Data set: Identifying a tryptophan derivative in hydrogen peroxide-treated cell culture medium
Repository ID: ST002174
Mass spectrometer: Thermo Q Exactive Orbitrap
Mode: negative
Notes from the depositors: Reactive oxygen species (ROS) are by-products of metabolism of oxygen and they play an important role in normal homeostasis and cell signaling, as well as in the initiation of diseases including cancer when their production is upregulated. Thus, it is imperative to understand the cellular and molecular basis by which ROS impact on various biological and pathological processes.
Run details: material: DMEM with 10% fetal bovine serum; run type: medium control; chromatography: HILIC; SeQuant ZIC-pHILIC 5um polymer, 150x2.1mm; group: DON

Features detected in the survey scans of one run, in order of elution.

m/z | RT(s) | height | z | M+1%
314.078 | 159 | 3.8e4 | - | -
186.041 | 159 | 3.8e4 | - | -
339.327 | 159 | 3.7e4 | - | -
91.005 | 159 | 3.4e4 | - | -
311.267 | 161 | 2.3e5 | - | -
353.216 | 161 | 1.5e5 | - | -
367.231 | 161 | 1.3e5 | 1 | 37
748.531 | 161 | 9.7e4 | 1 | 53
806.595 | 161 | 5.7e4 | - | -
846.589 | 161 | 5.2e4 | - | -
197.026 | 161 | 4.6e4 | - | -
298.837 | 161 | 3.9e4 | - | -
489.278 | 161 | 3.9e4 | - | -
183.011 | 163 | 2.2e5 | - | -
820.575 | 163 | 1.9e5 | 1 | 51
309.280 | 163 | 1.5e5 | - | -
359.154 | 163 | 1.5e5 | - | -
301.254 | 163 | 1.5e5 | - | -
259.111 | 163 | 1.5e5 | - | -
331.264 | 163 | 1.2e5 | - | -
272.119 | 163 | 1.1e5 | - | -
339.315 | 163 | 1.1e5 | - | -
321.220 | 163 | 9.4e4 | - | -
307.265 | 163 | 8.6e4 | - | -
842.559 | 163 | 7.6e4 | - | -
295.264 | 163 | 6.2e4 | - | -
317.139 | 163 | 6.0e4 | - | -
286.047 | 163 | 5.6e4 | - | -
340.167 | 163 | 5.5e4 | - | -
536.506 | 163 | 5.4e4 | - | -
285.222 | 163 | 4.7e4 | - | -
461.771 | 163 | 4.4e4 | - | -
766.543 | 163 | 4.1e4 | - | -
98.966 | 163 | 3.8e4 | - | -
311.270 | 165 | 2.3e5 | - | -
283.111 | 165 | 2.1e5 | - | -
319.192 | 165 | 1.3e5 | - | -
250.145 | 165 | 1.2e5 | - | -
449.151 | 165 | 1.1e5 | - | -
341.179 | 165 | 9.8e4 | - | -
70.282 | 165 | 8.4e4 | - | -
343.228 | 165 | 8.4e4 | - | -
327.164 | 165 | 7.7e4 | - | -
76.010 | 165 | 7.7e4 | - | -
355.195 | 165 | 6.1e4 | - | -
77.674 | 165 | 6.1e4 | - | -
373.296 | 165 | 5.1e4 | - | -
376.217 | 165 | 5.1e4 | - | -
818.558 | 165 | 5.0e4 | - | -
763.563 | 165 | 4.9e4 | - | -
905.066 | 165 | 4.6e4 | - | -
353.545 | 165 | 4.4e4 | - | -
267.233 | 167 | 2.3e5 | - | -
251.202 | 167 | 1.8e5 | - | -
319.228 | 167 | 1.1e5 | - | -
280.265 | 167 | 1.1e5 | - | -
239.202 | 167 | 8.0e4 | - | -
548.220 | 167 | 6.4e4 | - | -
293.212 | 169 | 2.2e5 | - | -
213.186 | 169 | 2.1e5 | - | -
385.179 | 169 | 1.5e5 | - | -
307.155 | 169 | 1.3e5 | - | -
249.186 | 169 | 1.3e5 | - | -
299.259 | 169 | 1.1e5 | - | -
335.223 | 169 | 1.1e5 | - | -
359.223 | 169 | 9.9e4 | - | -
291.160 | 169 | 8.9e4 | - | -
205.159 | 169 | 8.9e4 | - | -
225.149 | 169 | 8.1e4 | - | -
125.899 | 169 | 6.1e4 | - | -
249.078 | 169 | 6.1e4 | - | -
239.067 | 169 | 5.5e4 | - | -
243.196 | 169 | 5.5e4 | - | -
283.171 | 169 | 4.2e4 | - | -
269.212 | 171 | 2.2e5 | - | -
271.228 | 171 | 2.1e5 | - | -
295.155 | 171 | 2.1e5 | - | -
220.146 | 171 | 2.1e5 | - | -
239.129 | 171 | 1.9e5 | - | -
241.072 | 171 | 1.5e5 | - | -
209.154 | 171 | 1.2e5 | - | -
255.160 | 171 | 1.2e5 | - | -
311.223 | 171 | 9.7e4 | - | -
313.239 | 171 | 9.4e4 | - | -
355.168 | 171 | 8.9e4 | - | -
195.138 | 171 | 7.8e4 | - | -
275.202 | 171 | 6.8e4 | - | -
117.018 | 171 | 6.1e4 | - | -
361.239 | 171 | 5.8e4 | - | -
285.134 | 171 | 5.4e4 | - | -
317.212 | 171 | 5.2e4 | - | -
249.150 | 173 | 1.9e5 | - | -
319.155 | 173 | 1.5e5 | - | -
599.322 | 173 | 1.2e5 | - | -
270.244 | 173 | 1.1e5 | - | -
119.035 | 173 | 1.1e5 | - | -
315.254 | 173 | 1.1e5 | - | -
107.055 | 173 | 1.0e5 | - | -
207.139 | 173 | 9.7e4 | - | -
109.051 | 173 | 8.4e4 | - | -
